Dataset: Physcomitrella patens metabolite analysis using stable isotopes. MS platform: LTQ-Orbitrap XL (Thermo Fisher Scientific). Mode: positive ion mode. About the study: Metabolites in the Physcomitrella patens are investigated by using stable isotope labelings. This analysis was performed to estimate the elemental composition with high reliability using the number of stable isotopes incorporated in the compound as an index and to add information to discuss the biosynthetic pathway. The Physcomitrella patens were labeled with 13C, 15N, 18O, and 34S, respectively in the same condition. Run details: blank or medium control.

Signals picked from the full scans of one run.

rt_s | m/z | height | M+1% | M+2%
2335 | 330.264 | 1.4e4 | - | -
2348 | 292.248 | 3.0e4 | - | -
2348 | 247.190 | 2.3e4 | - | -
2348 | 264.217 | 2.2e4 | - | -
2350 | 454.368 | 4.9e4 | - | -
2350 | 432.296 | 1.7e4 | - | -
2360 | 327.008 | 3.6e4 | - | -
2360 | 329.005 | 3.6e4 | - | -
2391 | 468.384 | 5.7e4 | - | -
2391 | 255.196 | 3.6e4 | 21 | -
2391 | 300.253 | 3.5e4 | 20 | -
2391 | 357.246 | 3.1e4 | 21 | -
2404 | 374.290 | 1.6e4 | 24 | -
2419 | 374.254 | 2.3e4 | - | -
2424 | 288.253 | 1.6e4 | - | -
2450 | 256.227 | 3.0e4 | 19 | -
2455 | 344.270 | 2.0e4 | - | -
2457 | 313.237 | 2.6e4 | 24 | -
2460 | 279.126 | 6.3e4 | 16 | -
2460 | 244.191 | 2.1e4 | - | -
2460 | 358.295 | 2.0e4 | 27 | -
2463 | 389.112 | 7.9e4 | - | -
2463 | 257.211 | 2.6e4 | - | -
2463 | 393.240 | 1.4e4 | - | -
2465 | 329.196 | 1.5e4 | - | -
2468 | 239.201 | 1.8e4 | - | -
2484 | 358.368 | 2.2e4 | - | -
2492 | 278.248 | 1.5e4 | - | -
2495 | 374.363 | 3.6e4 | - | -
2495 | 359.261 | 2.0e4 | - | -
2497 | 314.342 | 1.7e4 | - | -
2497 | 172.956 | 1.6e4 | - | -
2500 | 440.410 | 3.7e4 | - | -
2500 | 390.111 | 2.0e4 | - | -
2516 | 471.246 | 4.4e4 | - | -
2526 | 345.282 | 3.5e4 | - | -
2526 | 430.280 | 1.5e4 | - | -
2537 | 496.340 | 1.7e4 | - | -
2542 | 227.201 | 3.2e4 | - | -
2545 | 630.191 | 4.4e4 | - | -
2553 | 657.226 | 1.7e4 | - | -
2556 | 540.426 | 3.7e4 | - | -
2561 | 315.093 | 3.1e4 | 20 | -
2561 | 593.158 | 2.8e4 | 39 | -
2561 | 224.063 | 1.8e4 | - | -
2564 | 297.083 | 9.9e4 | - | -
2564 | 341.251 | 4.1e4 | 21 | -
2564 | 611.168 | 3.1e4 | 39 | 27
2564 | 298.082 | 2.3e4 | - | -
2566 | 628.195 | 1.6e5 | 41 | -
2566 | 656.226 | 4.1e4 | - | -
2574 | 631.191 | 1.5e4 | 40 | -
2593 | 445.120 | 2.8e4 | - | -
2604 | 294.228 | 1.5e4 | - | -
2620 | 463.131 | 7.7e4 | - | -
2630 | 279.159 | 3.3e4 | - | -
2641 | 327.253 | 1.6e4 | - | -
2646 | 468.441 | 5.4e4 | - | -
2657 | 200.201 | 1.5e5 | 12 | -
2657 | 111.020 | 2.7e4 | - | -
2662 | 255.232 | 1.5e4 | - | -
2678 | 295.227 | 2.1e4 | - | -
2678 | 465.128 | 1.7e4 | - | -
2684 | 480.157 | 2.6e4 | - | -
2708 | 568.457 | 6.8e4 | 37 | -
2718 | 327.078 | 2.3e4 | - | -
2732 | 297.242 | 8.6e4 | 19 | -
2732 | 267.172 | 7.5e4 | - | -
2732 | 342.300 | 3.5e4 | 19 | -
2732 | 314.269 | 1.5e4 | - | -
2732 | 279.232 | 1.4e4 | - | -
2737 | 620.437 | 1.6e4 | - | -
2740 | 464.130 | 2.1e4 | - | -
2742 | 384.347 | 1.6e4 | - | -
2742 | 271.227 | 1.4e4 | - | -
2750 | 576.411 | 2.0e4 | - | -
2753 | 316.285 | 5.8e4 | - | -
2761 | 532.385 | 3.1e4 | 22 | -
2764 | 366.373 | 2.6e4 | - | -
2772 | 223.988 | 3.6e4 | - | -
2772 | 516.390 | 1.6e4 | - | -
2774 | 488.359 | 4.4e4 | 25 | -
2780 | 355.284 | 1.9e4 | - | -
2785 | 444.332 | 4.5e4 | 21 | -
2785 | 472.364 | 2.3e4 | 25 | -
2790 | 281.248 | 4.5e4 | 18 | -
2790 | 299.258 | 4.1e4 | 18 | -
2793 | 400.306 | 3.5e4 | 34 | -
2793 | 428.337 | 3.5e4 | 29 | -
2793 | 249.185 | 1.8e4 | - | -
2793 | 414.321 | 1.6e4 | - | -
2801 | 356.280 | 2.3e4 | - | -
2801 | 384.311 | 1.8e4 | - | -
2806 | 277.180 | 1.6e4 | - | -
2822 | 343.266 | 9.3e4 | 23 | -
2833 | 389.112 | 2.0e5 | 27 | 14
2835 | 297.082 | 6.4e4 | - | -
2838 | 329.287 | 3.7e4 | - | -
2841 | 340.357 | 2.7e4 | - | -
2867 | 313.228 | 2.0e4 | - | -
